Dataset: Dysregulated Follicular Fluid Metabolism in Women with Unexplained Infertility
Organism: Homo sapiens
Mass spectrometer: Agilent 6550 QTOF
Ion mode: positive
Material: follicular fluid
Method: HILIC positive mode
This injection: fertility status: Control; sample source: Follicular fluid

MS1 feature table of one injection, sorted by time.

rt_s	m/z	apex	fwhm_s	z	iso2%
175	650.587	5.2e3	45	1	-
175	162.074	5.0e3	21	-	-
175	678.619	4.5e3	39	-	-
175	396.158	2.4e3	19	-	-
175	166.095	2.1e3	122	-	-
175	126.054	1.9e3	52	-	-
175	160.052	1.7e3	32	-	-
175	536.159	1.6e3	105	1	-
175	305.083	1.4e3	32	-	-
175	453.193	1.2e3	17	-	-
175	545.167	1.2e3	63	-	-
175	469.388	9.7e2	18	-	-
175	245.098	9.2e2	27	-	-
175	348.155	8.8e2	25	-	-
178	230.138	3.5e3	131	-	-
178	283.099	3.1e3	27	-	-
178	154.057	1.9e3	30	-	-
178	699.400	1.8e3	34	-	-
178	229.137	1.1e3	25	-	-
178	362.233	1.1e3	12	-	-
178	835.538	1.0e3	27	-	-
180	272.098	1.4e3	62	-	-
180	214.250	1.0e3	42	-	-
184	468.385	3.1e3	152	-	-
184	394.348	2.0e3	133	-	-
184	265.078	1.9e3	17	-	-
184	425.836	1.3e3	24	-	-
184	249.154	1.2e3	36	-	-
184	154.018	1.2e3	23	-	-
184	203.150	1.1e3	45	-	-
184	307.062	1.1e3	20	-	-
184	837.535	1.1e3	23	-	-
184	101.094	1.0e3	22	-	-
184	497.418	1.0e3	32	-	-
184	839.533	8.0e2	13	-	-
187	194.004	3.4e3	32	-	-
187	248.166	1.4e3	131	-	-
187	611.358	1.4e3	42	-	-
187	200.065	1.3e3	35	-	-
187	362.133	1.3e3	29	-	-
187	724.417	1.2e3	30	-	-
187	543.749	1.1e3	23	-	-
187	716.543	8.9e2	30	-	-
187	607.259	8.8e2	26	-	-
187	581.870	8.7e2	14	-	-
187	603.706	8.4e2	17	-	-
187	853.508	7.4e2	17	-	-
190	528.265	6.8e3	47	1	-
190	679.623	2.1e3	43	-	-
190	141.137	2.0e3	91	-	-
190	427.834	1.6e3	27	-	-
190	688.513	1.4e3	133	-	-
190	557.439	1.0e3	80	-	-
190	294.244	9.6e2	23	-	-
195	776.505	8.9e3	43	1	-
195	174.148	5.8e3	33	-	-
195	257.109	2.8e3	52	-	-
195	134.116	2.2e3	43	-	-
195	368.868	1.9e3	31	-	-
195	773.348	1.5e3	49	-	-
195	721.260	1.4e3	24	-	-
195	151.091	1.3e3	41	-	-
195	162.053	1.3e3	31	-	-
195	465.952	1.2e3	18	-	-
195	221.145	1.1e3	35	-	-
195	353.056	1.1e3	26	-	-
195	548.823	1.0e3	20	-	-
195	583.865	8.5e2	14	-	-
198	352.893	8.4e3	35	-	-
198	336.159	8.0e3	43	1	-
198	595.364	6.5e3	31	1	-
198	335.046	5.1e3	35	-	-
198	279.081	4.4e3	26	-	-
198	188.091	3.5e3	172	-	-
198	434.776	3.4e3	26	2	-
198	354.891	3.0e3	31	-	-
198	446.883	2.6e3	26	-	-
198	410.149	2.0e3	32	-	-
198	297.090	1.9e3	31	-	-
198	232.073	1.8e3	121	-	-
198	339.369	1.8e3	40	-	-
198	543.967	1.6e3	16	-	-
198	231.118	1.4e3	82	-	-
198	194.115	1.2e3	23	-	-
198	291.149	1.2e3	23	-	-
198	276.875	1.1e3	38	-	-
198	203.033	1.1e3	20	-	-
198	539.535	8.1e2	26	-	-
202	150.125	5.2e3	99	-	-
202	303.095	4.0e3	31	-	-
202	647.453	2.6e3	60	1	-
202	295.075	2.2e3	20	-	-
202	644.488	2.2e3	144	-	-
202	173.126	2.0e3	60	-	-
202	289.042	1.8e3	17	-	-
202	546.826	1.8e3	26	-	-
202	368.421	1.7e3	171	-	-
202	269.072	1.6e3	20	-	-
202	370.411	1.2e3	25	-	-
202	228.179	1.2e3	39	-	-
202	271.214	1.2e3	103	-	-
202	174.936	1.1e3	20	-	-
202	240.179	1.1e3	35	-	-
202	680.478	1.1e3	24	-	-
202	229.134	1.1e3	31	-	-
202	606.780	9.8e2	16	-	-
202	601.465	8.1e2	45	-	-
207	208.129	7.0e3	39	-	-
207	314.143	6.8e3	31	1	-
207	217.114	6.0e3	49	-	-
207	161.127	4.3e3	64	-	-
207	242.088	2.1e3	31	-	-
207	778.542	2.0e3	89	-	-
207	304.148	1.9e3	74	-	-
207	403.029	1.9e3	16	-	-
207	166.071	1.3e3	31	-	-
207	242.195	1.2e3	48	-	-
207	207.120	1.2e3	46	-	-
207	211.189	1.0e3	16	-	-
207	439.378	1.0e3	24	-	-
207	159.074	9.2e2	20	-	-
210	423.145	6.7e3	24	-	-
210	266.170	3.8e3	20	-	-
210	274.878	2.2e3	40	-	-
210	251.115	1.7e3	161	-	-
210	129.065	1.6e3	31	-	-
210	672.519	1.4e3	140	-	-
215	435.136	2.1e3	23	-	-
215	243.131	1.3e3	19	-	-
215	868.545	1.1e3	40	-	-
218	122.079	8.2e3	31	-	-
218	165.085	7.4e3	31	-	-
218	187.067	5.1e3	31	-	-
218	165.111	2.9e3	129	-	-
218	244.089	2.6e3	26	-	-
218	406.949	2.5e3	26	-	-
218	267.056	2.1e3	31	-	-
218	136.111	1.6e3	52	-	-
218	218.113	1.4e3	28	-	-
218	104.069	1.4e3	26	-	-
218	524.851	1.3e3	43	-	-
218	271.165	1.1e3	74	-	-
218	380.333	1.1e3	70	-	-
218	231.089	1.0e3	38	-	-
218	258.105	9.6e2	18	-	-
222	289.037	5.0e3	22	-	-
222	330.174	3.8e3	30	-	-
222	183.072	3.6e3	30	-	-
222	404.954	3.4e3	26	-	-
222	809.352	3.3e3	26	-	-
222	125.089	2.2e3	141	-	-
222	195.147	1.7e3	63	-	-
222	120.080	1.7e3	73	-	-
222	190.081	1.4e3	18	-	-
222	343.129	1.3e3	27	-	-
222	310.081	1.3e3	18	-	-
225	288.098	5.4e3	27	-	-
225	291.024	5.0e3	27	-	-
225	126.064	3.7e3	30	-	-
225	256.818	2.4e3	60	-	-
225	408.935	1.7e3	34	-	-
225	245.094	1.6e3	30	-	-
225	213.125	1.5e3	31	-	-
225	403.195	1.4e3	14	-	-
225	492.645	1.1e3	30	-	-
229	188.173	8.9e3	69	-	-
229	251.032	4.9e3	73	-	-
229	173.076	4.2e3	116	-	-
229	272.121	3.1e3	23	-	-
229	328.089	2.6e3	54	-	-
229	298.098	2.4e3	32	-	-
229	305.154	2.2e3	87	-	-
229	179.126	2.1e3	39	-	-
229	208.085	2.1e3	23	-	-
229	386.044	1.9e3	153	-	-
229	198.860	1.7e3	148	-	-
229	442.106	1.6e3	148	-	-
229	526.848	1.6e3	52	-	-
229	642.763	1.4e3	34	-	-
229	372.733	1.3e3	36	-	-
229	410.930	1.3e3	40	-	-
229	258.815	1.2e3	46	-	-
229	134.094	1.1e3	59	-	-
229	680.658	1.1e3	23	-	-
229	528.842	1.0e3	18	-	-
233	242.111	9.0e3	15	-	-
233	784.432	3.1e3	175	-	-
233	290.131	2.6e3	19	-	-
233	351.063	2.5e3	36	-	-
233	230.063	2.1e3	30	-	-
233	254.821	2.1e3	57	-	-
233	200.174	1.9e3	40	-	-
233	176.124	1.9e3	99	-	-
233	540.530	1.8e3	115	-	-
233	216.158	1.6e3	23	-	-
233	253.162	1.5e3	82	-	-
233	638.615	1.5e3	43	-	-
233	374.731	1.5e3	22	-	-
233	121.075	1.5e3	75	-	-
233	254.138	1.4e3	65	-	-
233	272.147	1.3e3	96	-	-
233	112.895	1.2e3	30	-	-
233	245.127	1.2e3	50	-	-
233	814.382	1.2e3	32	-	-
233	659.506	1.1e3	100	-	-
237	186.111	8.7e3	32	-	-
237	119.059	6.2e3	116	-	-
237	350.079	3.2e3	62	-	-
237	516.291	3.1e3	52	-	-
237	156.112	3.0e3	78	-	-
237	764.531	2.4e3	77	1	-
237	424.358	2.3e3	135	-	-
237	314.776	2.3e3	52	-	-
237	267.105	2.3e3	43	-	-
237	218.209	2.2e3	95	-	-
237	210.108	1.6e3	29	-	-
237	196.862	1.6e3	132	-	-
237	571.455	1.6e3	126	-	-
237	483.403	1.4e3	113	-	-
241	526.426	4.5e3	152	1	-
241	257.040	3.5e3	61	-	-
241	138.051	2.9e3	43	-	-
241	800.406	2.5e3	171	-	-
241	452.389	1.9e3	138	-	-
241	246.240	1.7e3	112	-	-
241	316.773	1.7e3	44	-	-
241	124.038	1.6e3	22	-	-
241	581.566	1.6e3	29	-	-
241	666.642	1.6e3	21	-	-
241	512.498	1.5e3	108	-	-
241	428.695	1.2e3	32	-	-
241	377.321	1.1e3	60	-	-
247	221.019	8.8e3	68	-	-
247	159.025	6.8e3	35	-	-
247	437.190	5.4e3	68	1	-
247	131.116	4.1e3	125	-	-
247	309.160	4.1e3	27	-	-
247	438.374	3.0e3	152	-	-
247	351.209	2.6e3	26	-	-
247	400.337	2.3e3	26	-	-
247	192.120	1.8e3	36	-	-
247	354.084	1.7e3	111	-	-
247	609.598	1.6e3	29	-	-
247	132.985	1.6e3	29	-	-
247	109.076	1.4e3	101	-	-
250	160.131	8.9e3	41	-	-
250	294.948	8.6e3	56	-	-
250	271.099	6.1e3	139	-	-
250	370.292	4.8e3	34	-	-
250	245.195	4.7e3	43	-	-
250	207.097	4.7e3	38	-	-
250	268.115	3.9e3	37	-	-
250	203.138	3.0e3	38	-	-
250	230.245	2.7e3	53	-	-
250	707.485	2.7e3	49	-	-
250	127.122	2.6e3	96	-	-
250	255.600	2.4e3	73	-	-
250	216.920	2.2e3	49	-	-
250	192.135	2.1e3	97	-	-
250	615.573	2.0e3	77	-	-
250	358.364	2.0e3	49	-	-
250	290.266	2.0e3	87	-	-
250	300.152	1.8e3	21	-	-
250	225.094	1.8e3	21	-	-
250	628.493	1.7e3	161	-	-
250	168.075	1.6e3	72	-	-
250	502.370	1.6e3	136	-	-
250	404.149	1.2e3	44	-	-
254	170.124	8.7e3	125	-	-
254	272.966	8.5e3	34	-	-
254	156.136	7.5e3	65	-	-
254	113.106	4.8e3	129	-	-
254	184.121	4.7e3	94	-	-
254	180.099	2.8e3	66	-	-
254	227.098	2.6e3	25	-	-
254	280.088	2.6e3	21	-	-
254	459.245	2.3e3	53	-	-
254	211.117	1.9e3	41	-	-
254	590.420	1.9e3	77	-	-
254	634.445	1.7e3	122	-	-
254	178.121	1.7e3	123	-	-
254	208.068	1.6e3	17	-	-
254	164.126	1.6e3	30	-	-
254	265.001	1.5e3	30	-	-
258	250.985	8.5e3	37	-	-
258	334.176	7.5e3	77	-	-
258	126.126	7.4e3	97	-	-
258	364.187	5.3e3	68	-	-
258	329.110	4.8e3	57	-	-
258	143.116	4.5e3	89	-	-
258	368.274	4.0e3	59	-	-
258	311.161	3.4e3	62	-	-
258	293.187	2.6e3	17	-	-
258	339.192	2.5e3	61	-	-
258	227.144	2.3e3	54	-	-
258	113.070	2.1e3	69	-	-
258	110.095	2.1e3	93	-	-
258	271.137	1.9e3	31	-	-
258	335.184	1.8e3	57	-	-
258	435.225	1.7e3	57	-	-
258	439.145	1.5e3	34	-	-
258	268.154	1.4e3	34	-	-
258	408.364	1.4e3	118	-	-
264	342.260	7.4e3	25	-	-
264	344.276	6.1e3	22	-	-
264	415.207	6.0e3	58	-	-
264	255.099	5.9e3	73	-	-
264	239.127	5.8e3	62	-	-
264	101.070	5.2e3	34	-	-
264	146.088	5.0e3	28	-	-
264	102.090	4.6e3	57	-	-
264	125.070	4.5e3	73	-	-
264	144.101	4.1e3	69	-	-
264	383.200	4.0e3	25	-	-
264	221.090	3.9e3	34	-	-
264	176.090	3.9e3	34	-	-
264	119.086	3.4e3	66	-	-
264	143.080	3.1e3	49	-	-
264	407.192	2.6e3	77	-	-
264	115.122	2.5e3	80	-	-
264	115.085	2.5e3	37	-	-
264	460.262	2.5e3	33	-	-
264	246.131	2.4e3	45	-	-
264	708.494	2.3e3	45	-	-
264	277.119	2.3e3	68	-	-
264	593.592	2.2e3	92	-	-
264	126.054	2.1e3	25	-	-
264	702.530	1.9e3	153	-	-
264	213.128	1.8e3	33	-	-
264	678.474	1.7e3	46	-	-
264	120.100	1.6e3	77	-	-
267	175.088	8.6e3	47	-	-
267	171.149	8.2e3	64	-	-
267	242.125	7.2e3	66	-	-
267	159.111	5.4e3	78	-	-
267	272.083	5.2e3	46	-	-
267	211.153	4.8e3	94	-	-
267	240.124	4.7e3	51	-	-
267	204.067	4.5e3	30	-	-
267	265.119	4.4e3	58	-	-
267	447.154	4.1e3	25	-	-
267	234.084	3.7e3	17	-	-
267	100.111	3.6e3	89	-	-
267	354.167	3.5e3	54	-	-
267	210.133	3.5e3	90	-	-
267	256.099	2.8e3	76	-	-
267	302.228	2.8e3	31	-	-
267	446.238	2.7e3	34	-	-
267	142.094	2.6e3	65	-	-
267	366.175	2.5e3	54	-	-
267	195.120	2.5e3	110	-	-
267	194.091	2.4e3	37	-	-
267	163.052	2.3e3	25	-	-
267	174.122	2.0e3	84	-	-
267	413.054	1.8e3	119	-	-
267	318.145	1.8e3	28	-	-
267	153.064	1.7e3	74	-	-
267	546.395	1.7e3	158	-	-
272	455.114	8.4e3	11	-	-
272	352.186	7.1e3	58	-	-
272	212.093	6.5e3	43	-	-
272	323.173	5.4e3	37	-	-
272	368.181	5.3e3	54	-	-
272	283.129	5.3e3	54	-	-
272	423.222	4.4e3	58	-	-
272	772.580	4.2e3	22	-	-
272	224.128	3.9e3	46	-	-
272	213.168	3.9e3	51	-	-
272	800.609	3.1e3	16	-	-
272	289.120	3.0e3	51	-	-
272	251.147	3.0e3	54	-	-
272	397.208	2.9e3	33	-	-
272	326.172	2.7e3	51	-	-
272	362.170	2.6e3	69	-	-
272	218.083	2.6e3	28	-	-
272	339.369	2.5e3	37	-	-
272	279.065	2.4e3	28	-	-
272	340.189	2.3e3	39	-	-
272	285.207	2.2e3	33	-	-
272	366.201	2.2e3	54	-	-
272	494.261	2.2e3	37	-	-
272	141.101	2.1e3	57	-	-
272	361.166	2.1e3	25	-	-
272	537.389	2.1e3	80	-	-
272	411.224	2.1e3	51	-	-
272	191.077	1.9e3	28	-	-
272	295.165	1.9e3	85	-	-
272	284.205	1.8e3	39	-	-
272	337.158	1.7e3	53	-	-
272	382.197	1.7e3	57	-	-
272	283.189	1.7e3	97	-	-
272	280.189	1.5e3	97	-	-
275	130.064	8.9e3	16	-	-
275	426.271	8.7e3	78	1	-
275	199.153	7.9e3	47	-	-
275	415.278	7.7e3	12	-	-
275	483.292	7.1e3	21	-	-
275	774.593	6.8e3	19	-	-
275	568.338	6.2e3	21	-	-
275	438.268	6.1e3	16	-	-
